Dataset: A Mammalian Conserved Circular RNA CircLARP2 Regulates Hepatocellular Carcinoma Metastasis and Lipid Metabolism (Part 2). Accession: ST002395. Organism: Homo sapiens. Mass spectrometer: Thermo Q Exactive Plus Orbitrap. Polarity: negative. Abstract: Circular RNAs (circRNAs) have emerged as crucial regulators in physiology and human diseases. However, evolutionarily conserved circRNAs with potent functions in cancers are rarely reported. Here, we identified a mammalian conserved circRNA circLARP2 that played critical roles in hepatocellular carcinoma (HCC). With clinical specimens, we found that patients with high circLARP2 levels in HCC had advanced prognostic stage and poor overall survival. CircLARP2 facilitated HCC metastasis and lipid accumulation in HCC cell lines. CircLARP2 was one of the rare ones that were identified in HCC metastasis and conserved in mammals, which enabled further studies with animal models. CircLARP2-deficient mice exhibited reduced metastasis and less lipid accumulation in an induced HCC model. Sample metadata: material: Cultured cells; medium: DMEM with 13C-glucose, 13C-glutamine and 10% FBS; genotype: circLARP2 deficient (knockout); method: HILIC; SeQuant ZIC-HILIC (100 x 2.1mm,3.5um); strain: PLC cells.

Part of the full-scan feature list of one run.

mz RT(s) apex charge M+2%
102.949 364 3.3e5 - -
429.195 365 4.2e5 1 -
590.825 365 1.4e5 - -
381.280 365 7.6e5 1 -
412.192 365 2.5e5 - -
646.857 365 2.4e5 - -
735.442 365 2.2e5 - -
598.853 365 2.2e5 - -
365.246 365 2.0e5 - -
393.893 365 1.8e5 - -
454.850 365 1.6e5 - -
136.910 365 1.5e5 - -
189.932 365 1.5e5 - -
600.854 365 5.7e5 1 38
668.841 365 3.9e5 - -
444.891 365 1.6e5 - -
658.812 365 1.4e5 - -
656.885 365 6.7e5 - -
724.873 365 4.0e5 - -
736.829 365 2.3e5 - -
134.894 366 7.7e5 - -
568.362 366 4.4e5 1 28
571.372 366 3.1e5 1 -
136.892 366 2.4e5 - -
714.845 366 2.1e5 - -
583.412 366 1.5e5 - -
528.840 366 1.5e5 - -
460.853 367 1.7e5 - -
534.861 367 2.3e5 - -
220.846 367 1.7e5 - -
522.837 367 1.4e5 - -
462.878 367 3.5e5 - -
388.858 367 2.8e5 - -
792.860 367 2.1e5 - -
320.871 367 2.0e5 - -
804.817 367 1.6e5 - -
550.825 367 1.6e5 - -
514.893 367 1.5e5 - -
326.903 368 7.5e5 - -
102.957 368 6.3e5 - -
470.881 368 6.1e5 - -
538.869 368 4.8e5 - -
578.870 368 3.6e5 - -
606.856 368 3.0e5 1 -
674.844 368 1.9e5 1 -
566.900 368 1.7e5 - -
183.856 368 1.5e5 - -
782.831 368 1.4e5 - -
403.895 368 1.4e5 - -
450.299 368 4.4e5 1 -
188.903 368 3.3e5 - -
453.309 368 1.5e5 - -
198.864 368 1.9e5 - -
488.840 368 1.6e5 - -
414.850 369 2.7e5 - -
329.248 369 4.8e5 1 -
392.865 369 2.3e5 - -
900.601 369 1.4e5 - -
408.161 370 3.9e5 1 -
495.151 370 3.3e5 - -
563.138 370 2.5e5 1 -
687.158 370 2.4e5 - -
425.163 370 2.4e5 - -
755.145 370 1.7e5 - -
538.351 370 1.6e5 1 -
427.163 371 6.2e5 1 37
415.208 371 4.2e5 1 -
631.126 371 3.2e5 1 29
483.195 371 3.2e5 1 -
551.183 371 3.1e5 1 -
619.170 371 2.6e5 - -
347.220 371 5.2e5 1 -
117.919 371 3.9e5 - -
492.350 371 2.7e5 - -
391.262 371 2.2e5 - -
458.221 371 1.9e5 - -
493.150 371 1.7e5 - -
699.114 371 1.7e5 1 -
455.211 371 1.7e5 - -
424.155 371 1.5e5 - -
486.329 371 1.4e5 - -
404.301 371 3.2e5 1 -
493.353 371 2.6e5 - -
490.343 371 2.4e5 - -
491.346 371 2.0e5 - -
497.367 371 1.8e5 - -
629.126 371 1.5e5 - -
551.307 371 1.5e5 - -
496.363 371 1.4e5 - -
483.320 372 6.8e5 1 -
395.153 372 4.7e5 1 -
548.297 372 3.5e5 1 -
401.291 372 3.2e5 1 -
485.326 372 2.8e5 - -
495.360 372 2.7e5 - -
394.272 372 2.4e5 - -
488.336 372 2.1e5 - -
494.356 372 2.0e5 - -
616.284 372 2.0e5 1 -
445.190 372 6.2e5 1 -
